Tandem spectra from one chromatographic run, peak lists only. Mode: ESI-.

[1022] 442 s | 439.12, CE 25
STRONG (25-100%) at m/z 395.09, 421.08.

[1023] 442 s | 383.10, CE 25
STRONG (25-100%) at m/z 339.02.

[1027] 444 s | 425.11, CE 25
STRONG (25-100%) at m/z 383.06, 409.10.

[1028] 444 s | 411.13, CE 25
STRONG (25-100%) at m/z 367.08.

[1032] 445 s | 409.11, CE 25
STRONG (25-100%) at m/z 365.04, 390.99.

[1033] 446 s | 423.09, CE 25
STRONG (25-100%) at m/z 379.03.

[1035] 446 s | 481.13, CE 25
STRONG (25-100%) at m/z 437.09, 463.03.

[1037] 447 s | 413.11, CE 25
STRONG (25-100%) at m/z 369.07, 395.00.

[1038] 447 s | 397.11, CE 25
STRONG (25-100%) at m/z 353.06, 379.06.

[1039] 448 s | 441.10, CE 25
STRONG (25-100%) at m/z 397.11, 423.08.

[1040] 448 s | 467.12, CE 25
STRONG (25-100%) at m/z 423.07.

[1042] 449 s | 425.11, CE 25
STRONG (25-100%) at m/z 381.07, 407.04.

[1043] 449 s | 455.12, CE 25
STRONG (25-100%) at m/z 411.03, 437.02.

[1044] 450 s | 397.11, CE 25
STRONG (25-100%) at m/z 355.11, 381.04.

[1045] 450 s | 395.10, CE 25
STRONG (25-100%) at m/z 351.05.

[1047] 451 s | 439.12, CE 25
STRONG (25-100%) at m/z 395.03, 421.14.

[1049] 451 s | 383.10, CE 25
STRONG (25-100%) at m/z 339.05.

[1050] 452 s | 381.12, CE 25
STRONG (25-100%) at m/z 337.06.

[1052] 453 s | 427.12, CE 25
STRONG (25-100%) at m/z 383.07, 409.04.

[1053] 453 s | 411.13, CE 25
STRONG (25-100%) at m/z 367.06, 393.06.

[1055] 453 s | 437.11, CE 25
STRONG (25-100%) at m/z 393.05.

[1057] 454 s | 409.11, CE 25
STRONG (25-100%) at m/z 365.11, 391.04.

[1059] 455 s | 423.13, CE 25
STRONG (25-100%) at m/z 379.03.

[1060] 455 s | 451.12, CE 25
STRONG (25-100%) at m/z 407.04, 432.99.

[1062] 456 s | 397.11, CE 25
STRONG (25-100%) at m/z 353.00, 379.03.

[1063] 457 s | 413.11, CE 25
STRONG (25-100%) at m/z 369.02, 395.06.

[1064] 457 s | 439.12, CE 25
STRONG (25-100%) at m/z 397.09, 422.99.

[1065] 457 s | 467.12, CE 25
STRONG (25-100%) at m/z 423.09, 449.03.

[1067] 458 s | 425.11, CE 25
STRONG (25-100%) at m/z 381.06, 407.07.

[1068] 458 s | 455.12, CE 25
STRONG (25-100%) at m/z 437.06.

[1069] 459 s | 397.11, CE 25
STRONG (25-100%) at m/z 355.10, 381.07.

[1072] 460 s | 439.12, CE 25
STRONG (25-100%) at m/z 395.06, 421.11.

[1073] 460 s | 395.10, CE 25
STRONG (25-100%) at m/z 351.08.

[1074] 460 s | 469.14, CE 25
STRONG (25-100%) at m/z 425.06, 451.10.

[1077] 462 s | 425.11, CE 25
STRONG (25-100%) at m/z 383.15, 409.03.

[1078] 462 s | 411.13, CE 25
STRONG (25-100%) at m/z 367.11.

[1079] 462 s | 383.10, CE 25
STRONG (25-100%) at m/z 339.02, 365.04.

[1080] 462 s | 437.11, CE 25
STRONG (25-100%) at m/z 393.01.

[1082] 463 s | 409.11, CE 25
STRONG (25-100%) at m/z 365.07.

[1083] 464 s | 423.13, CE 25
STRONG (25-100%) at m/z 379.08.

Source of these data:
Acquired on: LTQ FT Ultra
